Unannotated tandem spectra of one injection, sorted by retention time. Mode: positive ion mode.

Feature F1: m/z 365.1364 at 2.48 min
135.0788 127
141.0649 90
144.0673 90
145.0974 126
149.1281 92
180.9881 79
181.0550 98
186.1400 100
187.1448 85
199.0007 135
199.1494 89
227.0701 83
247.2040 103
251.0536 153
287.2510 103
301.2160 92
317.2202 111
319.1562 87
321.0304 103
323.1602 98
323.1995 98
324.8633 87
325.2145 105
342.9578 122
347.1708 102
349.3112 90
352.1143 87
365.1352 999

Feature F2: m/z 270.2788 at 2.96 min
75.1099 284
102.0950 305
111.0802 472
121.0620 355
121.1002 322
128.0633 393
131.0823 293
135.0813 456
143.0846 585
145.1016 677
146.0732 460
155.0914 347
157.0985 723
161.0943 293
163.0720 284
163.1134 360
163.1507 293
171.1182 577
175.1522 313
177.1642 301
185.1359 364
197.1342 322
201.1649 618
202.1475 293
203.1466 355
215.1370 456
258.1986 999
270.2810 410

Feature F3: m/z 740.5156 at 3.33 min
107.0851 192
109.1059 192
120.9681 171
121.0981 177
125.1332 169
164.0084 873
165.0143 224
190.0538 177
251.8183 166
265.2505 166
328.1014 177
339.2873 298
340.1935 171
365.9879 264
381.2944 820
382.2966 269
383.3004 169
448.2893 166
506.2221 171
577.5153 725
578.5148 229
579.5166 227
599.5051 907
600.5107 380
603.5319 999
697.4734 353
698.4807 179
740.5142 295

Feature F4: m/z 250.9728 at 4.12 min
97.9908 84
98.9969 59
112.0846 66
113.9781 74
115.9596 999
116.9612 92
117.9599 160
120.0803 132
126.9658 84
128.0657 62
133.9703 425
134.9400 67
147.0190 62
150.9128 70
151.1107 60
151.9903 72
160.9999 63
164.9994 90
176.9723 72
181.0440 73
189.0227 61
189.9257 77
190.9516 72
208.8467 57
213.1056 58
222.1602 144
224.1586 61
229.8609 82

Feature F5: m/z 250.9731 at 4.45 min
49.9639 89
113.9665 209
115.9592 999
117.9658 67
118.9177 81
119.0478 73
127.9037 69
131.9731 63
133.9712 168
134.9745 71
147.1153 72
149.0601 73
151.9400 76
152.9463 148
156.0840 76
157.0169 67
166.9224 68
170.0832 76
170.9684 82
183.0015 86
198.0004 65
203.1492 75
204.8840 69
224.8822 66
227.9630 74
229.0477 75
231.0647 80
235.1588 68

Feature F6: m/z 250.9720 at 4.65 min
98.9870 58
110.0692 64
115.9592 999
125.0669 69
128.9761 69
133.9722 166
136.9703 60
149.9741 88
156.8964 74
164.8513 76
166.9996 62
167.0920 71
171.0413 67
179.0275 67
181.9222 85
184.9275 106
188.9620 61
190.8664 63
192.8653 70
203.8831 63
204.9183 80
227.9721 85
228.0171 74
229.9964 65
231.0981 73
233.1301 62
243.8769 130
249.0948 61

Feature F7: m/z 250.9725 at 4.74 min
73.9021 134
98.0635 89
98.9850 152
108.9936 97
110.9928 79
113.9643 290
115.9591 999
116.9623 176
117.9486 85
131.9800 103
132.9706 83
133.9700 522
146.9033 101
150.1348 82
152.9993 79
165.0070 80
174.0282 89
177.9944 98
179.0674 109
184.8671 85
184.9275 92
189.9228 80
206.8863 83
206.9807 107
207.0903 103
220.8642 88
233.0845 80
244.8774 88

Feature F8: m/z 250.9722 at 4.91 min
91.0539 111
97.9926 105
98.9829 84
110.0756 88
113.9643 78
115.9585 999
116.0179 121
116.9318 78
124.0064 83
130.0187 95
133.0026 102
133.9693 252
136.1131 75
146.9875 85
149.9398 78
156.0817 80
164.0838 101
168.9360 98
180.9608 81
185.9334 118
192.9480 101
196.9333 105
227.9178 83
231.1160 98
235.0611 105
235.8847 80
244.1344 91
249.1384 83

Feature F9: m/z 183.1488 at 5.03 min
74.0252 94
91.0540 69
94.9781 83
97.9692 999
98.0656 107
98.9158 82
98.9336 74
100.9309 151
107.0208 72
110.0296 76
113.9610 241
114.9670 68
115.9667 87
117.9778 86
118.9442 257
121.0735 79
122.0850 79
123.8904 69
125.8975 67
127.9690 89
135.0971 83
136.9518 205
141.9576 272
142.0604 87
142.8956 96
148.0673 85
157.1342 76
179.9837 101

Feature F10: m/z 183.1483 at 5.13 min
76.9680 97
95.9743 90
96.0308 95
97.9684 999
98.9610 87
100.9303 334
101.9495 90
108.9604 94
110.0711 83
112.1126 94
113.9640 138
114.9705 83
115.0841 97
116.9694 77
118.9430 189
119.0607 107
123.0145 104
126.9681 95
128.9383 158
135.0899 111
137.9653 82
139.0859 131
140.9960 94
141.9594 177
151.0836 87
152.0894 77
176.9826 85
181.0731 85

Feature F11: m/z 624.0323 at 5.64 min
127.9870 47
129.1013 83
130.0869 42
131.0910 49
201.1043 67
211.1078 45
239.1445 46
287.9468 44
289.9438 87
308.9405 45
368.9536 52
371.9624 45
389.2358 54
413.9750 54
415.9718 77
428.8928 42
455.9903 70
468.2854 42
469.8956 51
475.9971 71
477.9899 49
540.0083 126
543.3223 46
558.0193 126
559.0192 58
567.3494 46
622.0296 999
624.0379 64

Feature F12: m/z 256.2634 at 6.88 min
77.0151 83
95.0845 61
102.0892 226
116.1045 154
119.0824 88
123.1137 79
124.1148 81
131.0838 76
133.9786 61
135.1190 100
136.0805 68
143.0854 72
159.0784 67
159.1135 62
160.0904 63
161.0929 63
172.1763 76
182.1901 77
185.0939 66
186.1935 67
189.1563 71
195.1741 62
212.2381 61
213.8862 62
216.0779 88
228.2269 81
254.1875 62
256.2628 999

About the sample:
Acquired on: maXis
Study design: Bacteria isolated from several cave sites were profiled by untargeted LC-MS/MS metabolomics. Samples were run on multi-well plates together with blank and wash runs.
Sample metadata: run type: blank
Project: Cave Bacteria Metabolic Profiling
Tags: Cave Bacteria
Accession: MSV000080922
